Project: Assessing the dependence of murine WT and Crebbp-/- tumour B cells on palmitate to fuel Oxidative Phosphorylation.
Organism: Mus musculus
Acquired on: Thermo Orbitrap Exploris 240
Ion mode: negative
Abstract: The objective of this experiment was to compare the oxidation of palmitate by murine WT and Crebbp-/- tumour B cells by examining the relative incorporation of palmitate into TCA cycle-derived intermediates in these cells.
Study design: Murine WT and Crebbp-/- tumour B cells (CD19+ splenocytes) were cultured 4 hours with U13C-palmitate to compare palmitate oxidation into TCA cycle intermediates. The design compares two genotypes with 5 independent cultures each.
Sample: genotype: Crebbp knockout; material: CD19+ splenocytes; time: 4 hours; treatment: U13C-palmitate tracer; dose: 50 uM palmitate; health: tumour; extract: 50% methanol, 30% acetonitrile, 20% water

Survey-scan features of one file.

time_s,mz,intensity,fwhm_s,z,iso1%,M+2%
500,697.251,4.5e4,5,-,-,-
500,471.089,4.2e4,5,-,-,-
500,242.944,3.7e4,5,-,-,-
500,136.962,3.6e4,6,-,-,-
501,280.036,4.9e5,6,1,7,-
501,548.191,4.1e5,6,1,15,-
501,427.125,3.9e5,6,1,13,-
501,122.985,2.2e5,9,-,-,-
501,365.125,1.7e5,6,-,-,-
501,168.043,1.4e5,8,-,-,-
501,152.012,1.2e5,9,-,-,-
501,731.257,9.8e4,5,-,-,-
501,644.179,8.0e4,6,-,-,-
501,301.065,5.8e4,17,-,-,-
501,759.279,4.9e4,5,-,-,-
501,632.173,4.5e4,5,-,-,-
501,304.076,3.8e4,9,-,-,-
502,681.228,1.6e5,5,1,37,43
502,520.144,1.5e5,6,1,33,-
502,95.962,1.5e5,9,-,-,-
502,339.085,8.6e4,17,-,-,-
502,864.295,4.8e4,5,-,-,-
502,224.028,4.4e4,132,-,-,-
503,522.151,4.9e4,7,-,-,-
503,228.064,3.8e4,6,-,-,-
504,337.078,2.2e5,15,-,-,-
504,90.047,2.0e5,5,-,-,-
504,653.182,8.4e4,8,-,-,-
504,814.266,7.8e4,6,1,46,85
504,709.250,7.1e4,8,1,46,48
504,91.050,7.1e4,12,-,-,-
504,340.088,5.7e4,14,-,-,-
505,631.200,2.2e5,6,1,56,-
505,633.207,2.0e5,6,-,-,-
505,634.210,1.6e5,6,1,59,-
505,133.027,8.4e4,12,-,-,-
505,655.189,7.8e4,6,-,-,-
505,656.192,7.5e4,7,1,55,-
505,636.217,6.2e4,6,-,-,-
505,767.247,3.8e4,4,-,-,-
506,315.096,6.0e5,8,1,35,-
506,89.044,2.1e5,11,-,-,-
506,448.134,1.6e5,6,1,48,-
506,526.184,1.2e5,8,1,31,-
506,451.144,1.0e5,7,-,-,-
506,293.070,7.6e4,8,-,-,-
506,452.147,5.6e4,7,-,-,-
506,395.080,4.8e4,4,-,-,-
506,213.017,4.3e4,7,-,-,-
506,789.230,4.1e4,6,1,81,-
506,474.129,3.6e4,6,-,-,-
506,178.054,3.6e4,9,-,-,-
507,317.103,2.2e5,9,-,-,-
507,90.047,2.2e5,6,-,-,-
507,450.140,1.3e5,7,-,-,-
507,318.106,1.2e5,9,1,33,-
507,470.116,9.7e4,7,-,-,-
507,117.010,7.0e4,11,-,-,-
507,393.073,7.0e4,12,-,-,-
507,473.126,5.7e4,7,-,-,-
507,681.204,5.7e4,8,-,-,-
507,528.191,5.6e4,9,-,-,-
507,471.119,5.5e4,7,-,-,-
507,661.228,5.3e4,7,-,-,-
507,438.059,4.9e4,6,-,-,-
507,654.185,4.7e4,8,-,-,-
507,529.194,4.1e4,9,-,-,-
508,290.060,5.6e5,8,-,-,-
508,343.118,5.4e5,9,1,31,-
508,345.125,2.2e5,9,-,-,-
508,346.128,1.3e5,9,1,29,-
508,116.007,6.3e4,12,-,-,-
508,683.211,6.1e4,6,-,-,-
508,445.079,5.3e4,6,-,-,-
508,265.068,5.2e4,7,-,-,-
508,444.076,5.1e4,7,-,-,-
508,439.062,4.3e4,6,-,-,-
508,682.207,4.3e4,8,-,-,-
508,628.146,4.0e4,6,-,-,-
508,659.221,3.9e4,7,-,-,-
508,305.030,3.9e4,7,-,-,-
508,629.149,3.6e4,6,-,-,-
509,288.053,4.9e5,8,-,-,-
509,291.063,3.4e5,8,-,-,-
509,292.067,1.6e5,8,-,-,-
509,472.122,7.7e4,8,-,-,-
509,442.069,5.8e4,6,-,-,-
509,155.016,5.3e4,14,-,-,-
509,303.024,5.2e4,7,-,-,-
509,305.022,4.6e4,7,-,-,-
509,684.214,4.4e4,6,-,-,-
509,625.135,4.0e4,6,-,-,-
509,83.025,4.0e4,73,-,-,-
509,443.072,4.0e4,5,-,-,-
509,154.012,2.0e5,14,-,-,-
509,132.034,1.0e5,11,-,-,-
509,187.988,7.7e4,15,-,-,-
509,498.137,6.6e4,7,-,-,-
509,309.031,5.2e4,10,-,-,-
509,446.082,5.1e4,6,-,-,-
